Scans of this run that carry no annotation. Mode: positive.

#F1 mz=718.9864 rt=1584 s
m/z;norm. int.
129.155;5
184.070;100
185.067;26
228.211;7
401.123;9
405.704;14
414.437;9
430.780;16
486.073;12
486.545;12
512.784;11
513.575;10
523.916;6
554.677;11
567.776;6
580.670;7
610.093;5
685.158;6

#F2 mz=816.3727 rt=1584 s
m/z;norm. int.
86.112;12
125.000;3
146.831;4
184.038;100
185.058;32
186.133;46
187.040;15
187.949;9
189.138;4
239.030;3
504.243;6
506.264;8
527.378;6
611.753;5
633.449;5
633.802;5
675.433;5
757.588;14

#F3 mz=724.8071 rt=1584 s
m/z;norm. int.
68.920;11
81.073;12
95.069;17
105.052;8
107.045;7
119.052;16
129.082;8
131.147;8
146.999;89
147.905;12
203.139;18
266.298;21
279.151;12
361.234;75
364.191;39
578.541;45
599.429;10
600.556;100

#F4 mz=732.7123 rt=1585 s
m/z;norm. int.
184.071;100
184.985;31
186.021;12

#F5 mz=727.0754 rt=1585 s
m/z;norm. int.
80.960;4
85.030;12
95.055;5
184.053;5
269.245;4
282.199;4
337.064;8
337.412;8
338.309;14
347.267;3
366.241;3
406.668;4
477.270;7
512.078;3
585.540;6
586.516;100
587.049;4
616.716;4

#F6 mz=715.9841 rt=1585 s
m/z;norm. int.
183.954;76
355.663;21
384.756;100
399.709;27
400.763;35
426.732;70
427.049;18
441.681;36
468.689;52
469.080;62
469.473;25
472.475;24
483.825;43
510.935;73
537.769;18
543.097;50
578.901;64
606.065;38

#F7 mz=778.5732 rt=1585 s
m/z;norm. int.
69.066;18
81.081;12
83.012;25
85.022;8
95.067;16
97.013;40
109.051;8
111.047;24
125.047;6
146.863;8
184.161;34
289.159;7
311.344;15
387.377;6
388.150;6
595.490;7
637.600;100
719.559;6

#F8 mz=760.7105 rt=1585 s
m/z;norm. int.
99.037;54
99.937;71
105.137;11
106.076;11
106.909;27
115.838;4
120.026;4
185.919;10
313.291;7
445.306;5
478.381;46
496.428;100
504.374;47
522.417;11
577.584;49
760.705;11

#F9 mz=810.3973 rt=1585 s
m/z;norm. int.
86.897;100
89.908;4
99.082;72
100.084;56
105.881;17
106.963;22
127.952;39
182.902;61
185.933;8
341.304;22
447.324;6
506.422;40
524.380;75
526.354;38
544.352;7
627.567;15

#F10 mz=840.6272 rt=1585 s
m/z;norm. int.
86.102;10
87.059;3
124.929;5
184.057;100
185.089;40
186.083;30
187.003;5
214.059;4
526.288;5

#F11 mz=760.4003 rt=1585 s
m/z;norm. int.
183.898;100
185.972;3
496.396;3
497.433;5
578.585;4

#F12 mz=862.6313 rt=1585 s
m/z;norm. int.
86.111;13
184.032;100
185.080;26
186.168;4
242.998;4
243.844;6
284.018;5
286.905;5
287.976;8
478.309;11
479.316;9
497.112;3
504.344;15
504.923;4
505.404;6
554.271;6
818.497;5

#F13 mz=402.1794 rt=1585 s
m/z;norm. int.
99.040;48
99.949;15
149.050;36
167.077;28
172.165;15
220.926;20
221.242;27
222.101;18
223.059;78
225.024;77
225.896;28
226.949;100
229.076;17
239.167;40
241.000;85
296.948;91
298.996;34
300.966;44

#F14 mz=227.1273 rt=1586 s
m/z;norm. int.
54.986;100
68.995;4
73.013;21
83.069;54

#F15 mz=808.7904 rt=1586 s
m/z;norm. int.
87.990;72
88.942;100
91.890;3
100.888;13
102.124;4
106.124;9
107.060;15
126.958;30
341.371;13
447.350;3
506.428;27
524.428;47
526.359;24
544.380;5
627.601;5

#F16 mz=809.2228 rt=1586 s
m/z;norm. int.
87.902;12
184.011;100

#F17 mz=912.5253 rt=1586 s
m/z;norm. int.
124.982;7
167.086;6
170.963;6
183.949;8
242.009;64
259.965;9
261.134;7
268.942;8
285.947;61
293.037;7
351.932;10
423.302;7
447.214;25
503.269;6
506.433;100
526.392;99
547.264;10
548.367;7

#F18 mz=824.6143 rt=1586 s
m/z;norm. int.
184.053;100
185.042;12
198.024;21

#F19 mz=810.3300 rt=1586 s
m/z;norm. int.
104.883;6
184.010;100
185.868;59

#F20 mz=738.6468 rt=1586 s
m/z;norm. int.
85.970;5
184.057;100
185.064;27
186.061;9
313.370;8
599.584;19

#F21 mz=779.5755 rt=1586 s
m/z;norm. int.
69.011;17
83.119;17
92.933;8
97.109;31
111.025;27
123.094;9
132.999;10
184.059;59
185.122;21
186.146;10
388.182;9
389.214;14
504.426;8
596.592;31
596.967;9
637.793;12
638.579;100
720.546;41

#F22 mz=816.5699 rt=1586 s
m/z;norm. int.
86.022;24
91.116;11
146.924;9
183.959;100
185.099;28
186.027;23
187.032;26
189.158;10
504.100;18
504.434;13
527.316;11
634.639;33
634.983;9
645.570;9
676.419;13
758.360;27
758.710;18
799.514;10

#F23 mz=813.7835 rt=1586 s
m/z;norm. int.
184.098;92
185.040;100
185.997;68
187.069;8

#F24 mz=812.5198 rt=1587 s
m/z;norm. int.
184.099;100
185.063;47
186.049;43
187.046;10

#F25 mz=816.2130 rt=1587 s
m/z;norm. int.
86.118;17
122.917;13
146.952;19
184.059;100
298.995;16
341.203;13
355.035;21
504.414;22
509.807;17
526.365;20
535.452;19
612.572;19
634.525;25
634.913;15
652.482;13
676.452;27
710.342;17
758.441;14

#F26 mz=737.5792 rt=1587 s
m/z;norm. int.
86.028;6
184.051;100
185.017;30
186.052;21
187.006;3

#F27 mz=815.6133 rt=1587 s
m/z;norm. int.
86.103;9
87.109;5
125.014;3
184.108;100
185.086;53
186.078;68
187.051;19
187.999;7
674.534;6

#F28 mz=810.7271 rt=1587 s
m/z;norm. int.
85.939;4
86.994;22
88.033;21
93.940;9
100.117;18
104.903;3
106.003;5
107.035;6
126.865;15
128.141;11
183.843;100
341.288;6
506.405;12
524.403;22
526.380;10
627.609;4

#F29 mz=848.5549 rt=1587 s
m/z;norm. int.
86.050;13
162.957;12
184.054;100
185.059;5
665.541;4
789.508;17

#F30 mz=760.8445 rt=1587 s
m/z;norm. int.
86.968;9
99.127;4
99.942;5
183.940;100
478.465;5
496.476;11
504.429;6
577.589;5

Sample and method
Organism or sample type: Homo sapiens
MS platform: Orbitrap Eclipse
Preparation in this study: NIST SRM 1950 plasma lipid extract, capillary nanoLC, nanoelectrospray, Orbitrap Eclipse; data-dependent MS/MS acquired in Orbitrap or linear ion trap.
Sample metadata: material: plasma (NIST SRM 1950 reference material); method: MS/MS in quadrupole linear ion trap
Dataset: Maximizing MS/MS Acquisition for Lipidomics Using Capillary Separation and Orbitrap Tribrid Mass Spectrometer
